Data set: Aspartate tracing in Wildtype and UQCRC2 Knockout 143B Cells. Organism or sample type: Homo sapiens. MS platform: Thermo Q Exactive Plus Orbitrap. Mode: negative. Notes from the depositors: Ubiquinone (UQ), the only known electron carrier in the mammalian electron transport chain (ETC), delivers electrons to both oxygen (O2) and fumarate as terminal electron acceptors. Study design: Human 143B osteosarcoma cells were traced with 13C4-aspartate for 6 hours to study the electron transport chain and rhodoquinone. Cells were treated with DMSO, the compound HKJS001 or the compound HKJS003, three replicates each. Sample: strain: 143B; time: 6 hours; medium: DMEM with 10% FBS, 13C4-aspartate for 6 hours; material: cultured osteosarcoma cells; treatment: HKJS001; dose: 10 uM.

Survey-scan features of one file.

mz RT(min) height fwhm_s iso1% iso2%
368.107 5.71 2.6e4 13 - -
251.032 5.71 2.6e4 38 - -
142.094 5.73 3.3e4 14 - -
115.919 5.73 2.8e4 7 - -
107.933 5.73 2.7e4 10 - -
93.000 5.73 2.4e4 12 - -
317.078 5.74 8.5e4 23 - -
98.023 5.76 2.1e5 16 - -
128.038 5.76 1.0e5 12 - -
157.129 5.76 7.4e4 19 - -
91.029 5.76 4.9e4 6 - -
165.990 5.76 4.7e4 20 - -
280.063 5.76 4.3e4 13 - -
105.033 5.76 3.3e4 145 - -
340.126 5.76 3.2e4 20 - -
209.117 5.76 3.0e4 7 - -
161.912 5.76 2.9e4 14 - -
322.068 5.76 2.8e4 16 - -
128.070 5.76 2.5e4 12 - -
127.896 5.76 2.4e4 39 - -
490.147 5.76 2.3e4 13 - -
84.989 5.76 2.3e4 9 - -
107.035 5.78 2.3e5 17 - -
176.055 5.78 8.3e4 16 - -
118.040 5.78 7.3e4 12 - -
149.046 5.78 6.1e4 17 - -
133.051 5.78 4.9e4 14 - -
267.073 5.78 3.2e4 16 - -
228.986 5.78 2.7e4 9 - -
172.097 5.78 2.6e4 6 - -
131.044 5.78 2.6e4 7 - -
189.077 5.78 2.5e4 7 - -
430.083 5.78 2.5e4 12 - -
299.055 5.78 2.3e4 13 - -
339.122 5.79 2.3e5 19 - -
279.047 5.79 2.4e4 13 - -
115.039 5.81 2.1e5 9 - -
227.960 5.81 7.7e4 19 - -
157.128 5.81 6.7e4 9 - -
299.068 5.81 4.9e4 22 12 -
108.020 5.81 4.4e4 9 - -
333.005 5.81 4.4e4 11 - -
168.014 5.81 4.0e4 22 - -
183.065 5.81 2.5e4 22 - -
112.998 5.81 2.4e4 28 - -
156.110 5.81 2.3e4 17 - -
105.054 5.81 2.3e4 6 - -
273.076 5.83 1.1e5 23 - -
247.994 5.83 5.5e4 17 - -
295.033 5.83 4.6e4 10 - -
150.038 5.83 4.1e4 16 - -
149.059 5.83 3.6e4 49 - -
301.041 5.83 3.6e4 17 - -
144.073 5.83 3.5e4 78 - -
116.933 5.83 3.3e4 12 - -
139.039 5.83 2.9e4 10 - -
177.091 5.83 2.8e4 6 - -
140.034 5.83 2.8e4 10 - -
125.899 5.85 6.1e4 6 - -
142.065 5.85 3.1e4 15 - -
150.055 5.85 2.8e4 51 - -
191.107 5.85 2.6e4 6 - -
302.000 5.86 4.8e4 25 - -
354.106 5.88 9.9e4 12 19 -
128.040 5.88 7.8e4 14 - -
145.013 5.88 7.5e4 13 - -
174.040 5.88 5.7e4 17 - -
157.117 5.88 5.7e4 7 - -
134.035 5.88 5.4e4 13 - -
114.935 5.88 4.4e4 7 - -
92.024 5.88 3.3e4 28 - -
188.035 5.88 2.5e4 7 - -
157.058 5.88 2.5e4 61 - -
255.100 5.88 2.4e4 9 - -
376.088 5.88 2.3e4 14 - -
565.195 5.88 2.6e4 14 34 -
111.019 5.90 1.3e5 22 - -
130.050 5.90 8.2e4 25 - -
100.039 5.90 7.0e4 23 - -
155.009 5.90 6.0e4 17 - -
91.021 5.93 2.4e5 9 - -
116.049 5.93 7.5e4 17 - -
233.021 5.93 6.2e4 13 - -
99.019 5.93 3.2e4 23 - -
169.133 5.93 2.5e4 6 - -
288.060 5.93 4.7e4 13 13 -
157.128 5.95 6.9e4 20 - -
243.062 5.95 3.6e4 13 - -
415.173 5.95 2.8e4 19 - -
195.102 5.95 2.3e4 26 - -
139.111 5.95 2.3e4 12 - -
157.115 5.98 6.9e4 19 - -
235.953 5.98 4.3e4 13 - -
429.154 5.98 3.8e4 10 - -
244.093 5.98 3.2e4 19 - -
272.050 5.98 2.8e4 11 - -
374.115 5.98 2.4e4 13 - -
115.039 6.00 2.1e5 58 - -
225.064 6.00 1.8e5 13 14 -
414.170 6.00 1.2e5 17 - -
